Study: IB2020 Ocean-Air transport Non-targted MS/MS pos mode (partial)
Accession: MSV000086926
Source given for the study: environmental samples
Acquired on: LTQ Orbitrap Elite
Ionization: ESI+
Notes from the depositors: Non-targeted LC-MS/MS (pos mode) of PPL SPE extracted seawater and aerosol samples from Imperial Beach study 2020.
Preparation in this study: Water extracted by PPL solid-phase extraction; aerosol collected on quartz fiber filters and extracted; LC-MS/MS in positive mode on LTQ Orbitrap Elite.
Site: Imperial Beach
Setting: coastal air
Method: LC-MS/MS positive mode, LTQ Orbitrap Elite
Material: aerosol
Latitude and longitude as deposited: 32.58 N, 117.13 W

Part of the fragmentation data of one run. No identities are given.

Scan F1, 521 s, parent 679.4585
679.458 999

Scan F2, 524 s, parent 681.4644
681.465 999
680.462 584
681.610 27

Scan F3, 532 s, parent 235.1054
235.106 999
151.039 516
111.053 211
152.042 28

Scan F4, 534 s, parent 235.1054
235.106 999
151.039 464
111.053 175
152.042 10

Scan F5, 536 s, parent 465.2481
385.279 999
465.242 715
104.107 239
359.264 199
105.110 114
447.293 101
152.021 98
346.693 93
366.693 92
427.713 86

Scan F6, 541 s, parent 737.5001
737.500 999

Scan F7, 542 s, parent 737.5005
737.500 999
737.663 30
737.612 29

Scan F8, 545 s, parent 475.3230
475.322 999
474.347 216

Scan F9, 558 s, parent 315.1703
315.170 999
170.085 769
154.108 401
171.089 57
186.165 36
153.102 35
114.961 35
155.112 31
181.086 21
115.967 16

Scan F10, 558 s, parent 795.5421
795.542 999

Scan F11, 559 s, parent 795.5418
795.541 999

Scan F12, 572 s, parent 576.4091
277.216 999
89.060 713
133.085 686
457.989 458
457.269 440
78.965 392
205.769 383
221.846 369
135.933 366
342.987 352

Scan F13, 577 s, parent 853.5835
853.582 999
853.786 35

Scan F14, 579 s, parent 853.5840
853.582 999

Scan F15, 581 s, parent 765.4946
765.494 999
473.342 38
214.253 14
89.060 7
174.872 5

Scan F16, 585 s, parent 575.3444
407.187 999
517.368 385
89.059 224

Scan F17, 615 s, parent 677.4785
677.478 999
677.622 28

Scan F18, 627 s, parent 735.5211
735.521 999

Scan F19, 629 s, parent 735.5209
735.521 999
735.631 39
735.684 32

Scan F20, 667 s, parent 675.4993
675.499 999

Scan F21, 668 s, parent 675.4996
675.500 999

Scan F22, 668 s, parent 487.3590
487.359 999
486.384 353

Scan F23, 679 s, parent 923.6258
513.374 999
843.668 940
923.625 163
425.322 142
755.605 52

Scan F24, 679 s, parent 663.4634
663.462 999

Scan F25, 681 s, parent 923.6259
513.374 999
843.668 982
923.628 212
425.321 129
755.604 60
368.048 26
263.968 24
806.637 22
869.374 22
66.927 20

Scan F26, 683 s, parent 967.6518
557.400 999
887.693 891
469.348 221
967.658 200
888.688 82
558.396 45
799.630 45

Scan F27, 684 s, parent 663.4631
663.463 999

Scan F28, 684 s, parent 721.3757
721.376 999
601.424 23
602.426 9

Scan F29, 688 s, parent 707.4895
707.489 999

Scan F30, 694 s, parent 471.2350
471.235 999
142.938 31
